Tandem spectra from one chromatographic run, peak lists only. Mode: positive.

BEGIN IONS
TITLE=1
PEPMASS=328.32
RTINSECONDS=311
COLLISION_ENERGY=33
121.04 3
145.12 3
155.03 18
159.04 2
171.21 7
172.95 21
235.24 8
239.23 18
257.23 16
275.29 100
293.12 33
309.33 3
310.24 4
311.30 4
END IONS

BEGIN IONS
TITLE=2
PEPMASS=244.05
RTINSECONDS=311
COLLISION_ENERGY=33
150.97 3
153.01 16
191.12 100
207.94 11
209.23 6
225.79 26
227.16 4
END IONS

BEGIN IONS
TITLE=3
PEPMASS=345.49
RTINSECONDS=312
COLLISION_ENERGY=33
247.28 16
271.18 4
272.27 4
281.22 4
298.34 4
301.96 5
303.27 5
309.04 9
312.22 5
313.33 4
325.89 5
326.69 23
327.36 100
328.27 20
END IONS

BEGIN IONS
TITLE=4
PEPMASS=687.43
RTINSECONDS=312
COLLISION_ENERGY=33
227.04 2
381.25 6
395.34 4
483.36 100
484.39 21
END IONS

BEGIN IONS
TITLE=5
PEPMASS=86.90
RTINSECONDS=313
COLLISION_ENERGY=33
85.95 12
86.93 100
END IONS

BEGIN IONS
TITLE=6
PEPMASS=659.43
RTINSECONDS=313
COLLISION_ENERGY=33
395.30 5
497.45 100
498.44 20
END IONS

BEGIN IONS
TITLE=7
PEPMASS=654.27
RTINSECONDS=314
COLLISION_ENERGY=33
253.12 11
354.91 21
456.18 9
456.95 100
492.36 4
END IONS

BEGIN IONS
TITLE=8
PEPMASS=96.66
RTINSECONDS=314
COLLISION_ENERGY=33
95.91 100
96.92 34
END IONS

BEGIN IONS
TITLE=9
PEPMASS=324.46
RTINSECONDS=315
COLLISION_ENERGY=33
99.89 29
113.08 8
221.33 9
244.31 6
258.28 5
261.32 5
262.37 8
280.25 8
286.17 9
287.38 19
288.35 23
305.34 35
306.29 100
307.42 12
END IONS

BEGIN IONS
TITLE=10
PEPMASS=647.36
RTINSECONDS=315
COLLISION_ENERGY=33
306.41 3
323.37 65
324.34 100
325.46 3
465.43 3
END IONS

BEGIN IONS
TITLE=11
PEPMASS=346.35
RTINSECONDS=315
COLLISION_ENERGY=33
163.21 9
218.91 8
261.27 11
283.18 15
285.29 9
298.92 14
300.12 12
303.29 31
311.28 16
313.30 12
315.37 9
327.23 100
328.38 78
329.15 33
END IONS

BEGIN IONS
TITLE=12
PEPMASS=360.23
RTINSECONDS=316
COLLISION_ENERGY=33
163.04 16
297.27 10
301.23 3
313.20 2
327.44 4
328.58 3
341.37 9
342.45 28
343.06 100
END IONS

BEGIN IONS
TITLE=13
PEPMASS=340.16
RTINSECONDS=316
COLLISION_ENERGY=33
137.04 5
177.21 7
203.20 13
221.26 6
229.23 9
243.37 20
260.71 5
261.33 39
269.45 14
287.29 83
304.37 25
305.32 11
321.59 20
322.30 100
END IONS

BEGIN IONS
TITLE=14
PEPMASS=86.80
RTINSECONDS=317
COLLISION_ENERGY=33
85.95 10
86.91 100
END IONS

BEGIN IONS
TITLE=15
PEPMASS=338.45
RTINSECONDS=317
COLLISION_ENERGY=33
149.09 5
163.18 5
170.12 5
198.22 4
212.21 5
226.26 5
240.36 6
254.20 6
268.38 6
282.37 5
303.34 67
304.40 11
321.34 100
322.35 12
END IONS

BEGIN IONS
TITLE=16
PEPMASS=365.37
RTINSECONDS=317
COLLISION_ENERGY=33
243.13 100
244.12 9
315.09 3
319.19 7
347.28 6
END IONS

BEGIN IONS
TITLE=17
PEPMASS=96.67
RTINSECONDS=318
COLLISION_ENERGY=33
95.88 100
96.87 22
END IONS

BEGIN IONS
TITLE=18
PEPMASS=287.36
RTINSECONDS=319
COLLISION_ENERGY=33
163.03 22
173.08 10
187.06 12
191.25 12
199.12 15
203.13 14
205.13 46
213.17 11
227.05 9
229.15 42
243.28 28
245.20 23
268.70 13
269.37 100
END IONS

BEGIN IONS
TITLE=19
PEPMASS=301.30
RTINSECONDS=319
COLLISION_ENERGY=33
171.00 11
245.07 100
246.20 11
255.88 3
283.25 6
END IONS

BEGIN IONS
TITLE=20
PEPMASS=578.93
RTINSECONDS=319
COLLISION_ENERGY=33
301.16 100
END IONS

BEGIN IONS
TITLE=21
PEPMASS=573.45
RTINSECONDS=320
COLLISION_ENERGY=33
294.37 25
295.31 56
301.35 74
383.52 40
437.20 23
438.00 29
526.40 100
527.50 24
537.32 25
540.49 25
542.67 30
553.36 45
554.56 32
555.67 42
END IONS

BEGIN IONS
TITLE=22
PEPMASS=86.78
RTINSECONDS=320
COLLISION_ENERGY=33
85.96 7
86.89 100
END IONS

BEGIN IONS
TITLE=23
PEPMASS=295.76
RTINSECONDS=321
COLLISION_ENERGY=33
218.91 4
221.24 3
226.90 100
232.77 22
239.24 5
249.20 15
250.16 4
250.90 18
259.17 7
263.18 21
277.26 79
278.23 12
279.30 5
280.68 8
END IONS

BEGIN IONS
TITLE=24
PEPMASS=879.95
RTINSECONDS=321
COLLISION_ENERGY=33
287.07 100
577.94 12
597.62 13
601.58 90
623.64 13
653.53 26
793.85 25
810.70 12
811.66 13
819.51 18
821.08 13
846.72 11
861.08 17
861.93 31
END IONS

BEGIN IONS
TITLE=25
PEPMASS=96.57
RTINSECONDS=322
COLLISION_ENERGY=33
95.85 100
96.89 21
END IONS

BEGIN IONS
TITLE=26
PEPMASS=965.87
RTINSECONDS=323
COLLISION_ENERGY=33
405.21 2
519.58 7
525.57 3
681.48 100
682.52 27
687.55 38
688.60 11
803.77 7
804.84 4
907.92 3
END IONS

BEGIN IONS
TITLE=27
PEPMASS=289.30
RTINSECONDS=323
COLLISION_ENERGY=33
123.00 3
133.07 4
135.12 4
147.14 2
161.08 4
187.12 2
191.26 3
201.10 4
205.28 2
215.25 6
229.22 3
231.11 21
245.33 7
271.26 100
END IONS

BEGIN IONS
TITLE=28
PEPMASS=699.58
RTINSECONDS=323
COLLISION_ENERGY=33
365.36 5
421.40 3
537.45 100
538.50 24
END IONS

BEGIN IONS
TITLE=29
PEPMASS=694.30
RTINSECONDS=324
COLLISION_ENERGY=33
325.29 14
353.45 58
437.33 15
469.44 13
497.43 100
515.05 25
567.72 11
659.43 66
660.72 13
661.97 21
663.58 77
675.69 32
677.54 30
684.28 14
END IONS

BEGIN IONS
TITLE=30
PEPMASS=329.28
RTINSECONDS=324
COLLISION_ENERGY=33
311.31 100
312.32 15
END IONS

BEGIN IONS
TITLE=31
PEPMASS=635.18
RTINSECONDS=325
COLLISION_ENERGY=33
329.46 100
616.68 5
617.77 4
END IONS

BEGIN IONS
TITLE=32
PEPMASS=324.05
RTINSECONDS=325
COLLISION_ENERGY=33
99.92 21
218.44 11
221.37 10
241.34 11
262.39 10
267.20 10
280.38 13
287.36 29
288.56 16
290.81 27
296.43 10
305.47 54
306.36 100
307.36 13
END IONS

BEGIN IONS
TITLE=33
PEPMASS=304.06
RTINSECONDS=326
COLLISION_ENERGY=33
111.06 3
199.08 26
271.29 2
286.29 11
286.90 100
END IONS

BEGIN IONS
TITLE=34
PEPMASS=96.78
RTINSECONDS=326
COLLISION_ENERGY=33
95.88 100
96.95 19
END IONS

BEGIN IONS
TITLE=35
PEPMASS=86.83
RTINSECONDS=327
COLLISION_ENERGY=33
69.04 1
86.86 100
END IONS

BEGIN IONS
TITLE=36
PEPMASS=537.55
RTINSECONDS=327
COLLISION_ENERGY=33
184.90 28
203.07 99
259.12 100
260.17 11
281.22 28
298.82 11
375.47 90
376.45 20
429.34 9
481.55 12
503.15 15
504.38 10
519.04 47
520.04 18
END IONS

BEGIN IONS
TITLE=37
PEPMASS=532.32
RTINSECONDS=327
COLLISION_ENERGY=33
243.19 8
261.27 14
335.37 18
353.34 93
479.49 2
497.37 100
514.60 4
515.47 11
END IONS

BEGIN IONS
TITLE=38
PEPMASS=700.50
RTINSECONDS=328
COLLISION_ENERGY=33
357.47 5
365.32 6
421.38 2
429.35 9
539.52 100
681.51 2
683.37 34
END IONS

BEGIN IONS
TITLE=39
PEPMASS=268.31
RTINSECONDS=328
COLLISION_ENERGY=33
193.99 100
195.06 8
END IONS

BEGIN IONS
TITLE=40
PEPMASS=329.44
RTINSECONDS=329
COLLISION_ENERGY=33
175.05 2
187.24 39
227.36 3
260.79 3
269.30 4
270.19 3
282.29 5
283.52 7
293.26 4
310.48 21
311.43 100
312.41 17
END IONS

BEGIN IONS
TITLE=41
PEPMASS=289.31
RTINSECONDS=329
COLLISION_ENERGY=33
123.07 4
133.10 5
135.03 5
160.95 5
165.12 3
179.10 5
187.06 4
201.22 5
215.22 9
229.28 4
231.23 24
233.07 4
245.26 10
271.28 100
END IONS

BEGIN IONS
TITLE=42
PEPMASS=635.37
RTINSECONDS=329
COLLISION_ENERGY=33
329.38 100
END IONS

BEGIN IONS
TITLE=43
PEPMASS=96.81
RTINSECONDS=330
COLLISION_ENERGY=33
95.78 100
96.83 23
END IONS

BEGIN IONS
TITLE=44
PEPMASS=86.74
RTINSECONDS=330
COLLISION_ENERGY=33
86.06 10
86.93 100
END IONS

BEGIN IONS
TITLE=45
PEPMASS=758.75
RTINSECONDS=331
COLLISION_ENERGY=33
281.02 100
298.89 59
341.29 40
429.34 41
479.75 46
491.48 66
496.50 82
502.62 83
691.66 26
697.94 37
723.56 42
727.89 31
739.63 31
740.78 79
END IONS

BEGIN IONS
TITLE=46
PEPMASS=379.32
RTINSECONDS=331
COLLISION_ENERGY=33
250.11 100
361.35 18
362.02 91
END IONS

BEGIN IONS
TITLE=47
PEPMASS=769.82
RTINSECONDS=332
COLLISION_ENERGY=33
491.36 100
492.41 19
519.47 39
520.42 11
END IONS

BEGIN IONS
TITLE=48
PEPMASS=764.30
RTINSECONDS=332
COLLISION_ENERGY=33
307.36 3
309.32 2
333.36 2
335.27 5
475.65 2
493.60 3
511.61 2
567.68 15
585.65 100
729.45 6
END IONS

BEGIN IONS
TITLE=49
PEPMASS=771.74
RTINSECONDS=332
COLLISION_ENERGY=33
491.48 100
492.48 27
493.50 5
519.55 34
520.52 12
521.58 2
END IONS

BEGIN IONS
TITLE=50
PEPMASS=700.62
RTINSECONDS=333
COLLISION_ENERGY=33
269.16 2
339.38 2
357.39 23
358.43 4
375.28 4
385.09 2
429.41 46
430.43 12
681.39 13
682.75 10
683.46 100
END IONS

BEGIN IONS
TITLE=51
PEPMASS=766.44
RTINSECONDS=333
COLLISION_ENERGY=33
307.38 4
333.20 2
335.35 6
493.66 3
567.67 15
568.71 8
585.53 100
586.60 49
729.54 6
730.55 3
END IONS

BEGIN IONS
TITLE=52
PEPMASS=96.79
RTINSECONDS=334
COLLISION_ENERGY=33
95.83 100
96.82 22
END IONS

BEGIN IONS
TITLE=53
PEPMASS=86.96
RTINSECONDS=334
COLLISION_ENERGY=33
68.94 1
86.83 100
END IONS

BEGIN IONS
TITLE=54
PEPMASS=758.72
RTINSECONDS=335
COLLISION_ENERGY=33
267.00 11
281.16 100
282.21 27
298.68 30
325.08 9
341.14 19
355.18 11
415.18 16
429.16 31
430.15 9
481.34 13
503.00 33
504.01 11
519.56 10
END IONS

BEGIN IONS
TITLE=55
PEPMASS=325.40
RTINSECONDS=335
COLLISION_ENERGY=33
233.34 23
248.27 18
257.08 22
259.21 11
262.29 12
269.53 21
278.97 14
287.46 30
288.58 20
292.43 26
293.36 33
305.42 29
306.40 100
307.34 68
END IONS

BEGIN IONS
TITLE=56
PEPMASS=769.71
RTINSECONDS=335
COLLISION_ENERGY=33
491.46 100
492.41 20
519.41 39
520.48 11
END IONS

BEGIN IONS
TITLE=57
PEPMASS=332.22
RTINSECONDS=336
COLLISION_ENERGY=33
269.06 4
313.40 5
315.19 100
END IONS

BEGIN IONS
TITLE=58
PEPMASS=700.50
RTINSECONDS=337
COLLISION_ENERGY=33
269.14 3
339.43 2
357.31 25
358.22 5
375.34 3
385.41 2
412.74 2
429.30 44
430.41 12
563.68 2
680.99 5
681.59 8
682.68 13
683.46 100
END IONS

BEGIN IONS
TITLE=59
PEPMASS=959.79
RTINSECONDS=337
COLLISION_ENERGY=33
405.28 2
519.51 8
681.56 100
682.53 27
797.70 6
798.73 3
END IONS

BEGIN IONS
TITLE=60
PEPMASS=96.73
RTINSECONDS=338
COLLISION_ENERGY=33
95.90 100
96.91 20
END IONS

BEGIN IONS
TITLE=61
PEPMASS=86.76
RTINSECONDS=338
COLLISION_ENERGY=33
85.87 6
86.86 100
END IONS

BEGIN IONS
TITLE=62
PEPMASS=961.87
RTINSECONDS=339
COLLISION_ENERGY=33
519.51 5
520.53 2
681.52 100
682.56 43
683.55 10
797.78 5
798.75 3
END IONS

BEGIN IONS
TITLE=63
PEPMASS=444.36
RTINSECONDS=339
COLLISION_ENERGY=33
261.14 13
306.83 3
308.92 3
315.14 3
377.13 8
386.88 3
395.01 3
399.30 5
408.95 3
412.50 3
425.49 4
426.65 12
427.42 100
429.31 6
END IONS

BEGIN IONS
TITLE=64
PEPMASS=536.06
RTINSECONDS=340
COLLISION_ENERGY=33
221.21 3
280.98 96
297.08 3
298.72 38
415.17 4
503.01 75
519.06 100
END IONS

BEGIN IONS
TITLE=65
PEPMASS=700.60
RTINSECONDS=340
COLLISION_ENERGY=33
269.34 3
357.25 26
358.43 2
375.14 4
429.31 40
430.47 7
681.40 10
682.89 25
683.54 100
END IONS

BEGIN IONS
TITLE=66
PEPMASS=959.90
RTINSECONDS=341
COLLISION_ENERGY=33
519.41 8
520.49 2
681.56 100
682.60 29
797.74 6
798.83 2
END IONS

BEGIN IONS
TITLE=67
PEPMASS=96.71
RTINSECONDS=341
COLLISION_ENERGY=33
96.01 100
96.99 21
END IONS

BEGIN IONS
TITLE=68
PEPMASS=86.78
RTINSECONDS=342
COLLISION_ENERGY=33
86.48 40
87.09 100
END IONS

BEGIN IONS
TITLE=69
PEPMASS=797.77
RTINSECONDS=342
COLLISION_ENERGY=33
375.35 7
445.45 18
459.42 14
463.44 100
464.52 14
518.77 6
519.53 47
520.64 16
523.62 12
537.51 5
689.52 6
741.68 4
779.30 6
780.00 8
END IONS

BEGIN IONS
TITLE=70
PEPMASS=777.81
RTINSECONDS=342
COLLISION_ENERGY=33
495.40 100
496.48 19
497.47 22
498.52 4
521.44 25
522.53 7
523.57 43
524.55 9
591.60 7
592.65 4
END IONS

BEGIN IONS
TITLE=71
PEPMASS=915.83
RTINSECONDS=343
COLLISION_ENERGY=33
497.51 7
659.49 100
660.51 29
753.80 6
879.82 22
880.89 3
END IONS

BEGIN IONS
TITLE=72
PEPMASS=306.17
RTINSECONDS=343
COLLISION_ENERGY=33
118.99 3
123.09 3
159.07 2
179.33 5
205.17 8
215.16 17
231.21 5
233.13 22
259.31 2
261.37 4
271.29 42
287.38 3
288.07 6
289.25 100
END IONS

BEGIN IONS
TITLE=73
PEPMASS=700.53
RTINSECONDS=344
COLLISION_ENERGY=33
269.43 2
357.33 16
358.35 3
375.31 4
429.33 38
430.27 7
669.61 3
681.53 12
682.74 15
683.43 100
END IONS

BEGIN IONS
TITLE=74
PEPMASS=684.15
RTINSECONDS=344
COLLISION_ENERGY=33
221.13 3
251.11 3
267.16 3
268.96 3
281.07 3
325.11 8
341.08 51
355.22 22
357.94 3
358.66 21
413.23 4
429.14 100
664.76 3
665.70 2
END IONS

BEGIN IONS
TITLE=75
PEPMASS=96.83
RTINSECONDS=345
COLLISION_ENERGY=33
95.83 100
96.84 21
END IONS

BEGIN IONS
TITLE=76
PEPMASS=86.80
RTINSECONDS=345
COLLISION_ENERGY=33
86.02 8
86.88 100
END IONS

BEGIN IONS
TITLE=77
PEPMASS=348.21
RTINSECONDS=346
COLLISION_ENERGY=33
331.17 100
END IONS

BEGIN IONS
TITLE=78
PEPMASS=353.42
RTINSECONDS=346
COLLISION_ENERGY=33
203.04 30
262.40 36
279.17 10
284.75 24
289.17 36
317.43 20
335.10 100
336.68 24
END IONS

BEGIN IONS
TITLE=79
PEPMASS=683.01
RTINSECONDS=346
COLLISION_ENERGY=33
283.80 24
341.45 29
369.48 23
413.23 92
424.31 22
519.54 47
623.69 18
640.75 19
650.52 39
651.55 38
663.58 17
664.78 100
665.72 63
667.58 82
END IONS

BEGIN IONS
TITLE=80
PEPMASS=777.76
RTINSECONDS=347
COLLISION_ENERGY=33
497.47 58
498.52 13
521.51 100
522.51 23
591.73 3
END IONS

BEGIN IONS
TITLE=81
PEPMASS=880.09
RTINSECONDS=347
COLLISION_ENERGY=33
287.08 92
577.76 29
579.66 46
597.69 74
598.70 27
599.71 22
601.73 58
602.72 22
605.77 23
623.75 37
793.56 75
819.74 100
820.78 49
861.82 27
END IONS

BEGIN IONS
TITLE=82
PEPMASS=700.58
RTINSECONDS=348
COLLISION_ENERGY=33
357.37 7
429.34 18
430.37 4
681.51 6
682.93 29
683.54 100
END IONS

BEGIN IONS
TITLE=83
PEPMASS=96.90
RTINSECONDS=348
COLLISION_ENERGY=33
95.98 100
96.93 27
END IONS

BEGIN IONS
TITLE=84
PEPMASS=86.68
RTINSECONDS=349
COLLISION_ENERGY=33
85.98 8
86.92 100
END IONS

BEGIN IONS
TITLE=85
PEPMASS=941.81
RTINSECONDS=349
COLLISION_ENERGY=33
405.42 3
497.48 7
523.47 5
659.59 100
660.59 26
685.55 71
686.61 22
779.78 9
780.78 4
END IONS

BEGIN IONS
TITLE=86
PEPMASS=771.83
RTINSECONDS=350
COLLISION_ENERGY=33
491.46 4
493.45 100
494.48 20
519.46 43
520.49 11
END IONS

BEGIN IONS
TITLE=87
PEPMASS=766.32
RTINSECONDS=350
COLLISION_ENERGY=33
309.38 4
335.43 6
495.57 3
569.64 18
577.82 3
587.63 100
731.57 5
END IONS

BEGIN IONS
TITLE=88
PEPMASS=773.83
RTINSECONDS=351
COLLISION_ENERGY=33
491.55 4
493.45 100
494.48 71
495.45 11
519.43 39
520.48 32
521.47 6
END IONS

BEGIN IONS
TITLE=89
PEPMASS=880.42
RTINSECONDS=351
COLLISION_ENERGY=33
287.09 100
579.16 25
579.81 72
597.62 38
603.60 11
605.81 13
607.68 56
623.60 15
793.88 36
794.88 22
819.83 59
820.86 21
821.91 15
861.78 14
END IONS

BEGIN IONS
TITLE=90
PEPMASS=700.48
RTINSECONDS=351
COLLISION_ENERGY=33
269.19 4
331.44 3
357.29 58
358.15 10
375.14 9
411.44 6
429.40 100
430.36 22
443.53 4
497.73 3
680.89 5
681.51 22
682.52 8
683.55 78
END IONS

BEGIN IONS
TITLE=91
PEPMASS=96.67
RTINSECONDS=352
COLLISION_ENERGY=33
95.87 100
96.92 18
END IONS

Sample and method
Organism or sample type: Nicotiana tabacum
Strain: White Burley
Material: leaf
Method: LC-MS positive ion mode, Thermo LTQ
Study: M-CMV infected Nicotiana tabacum
Accession: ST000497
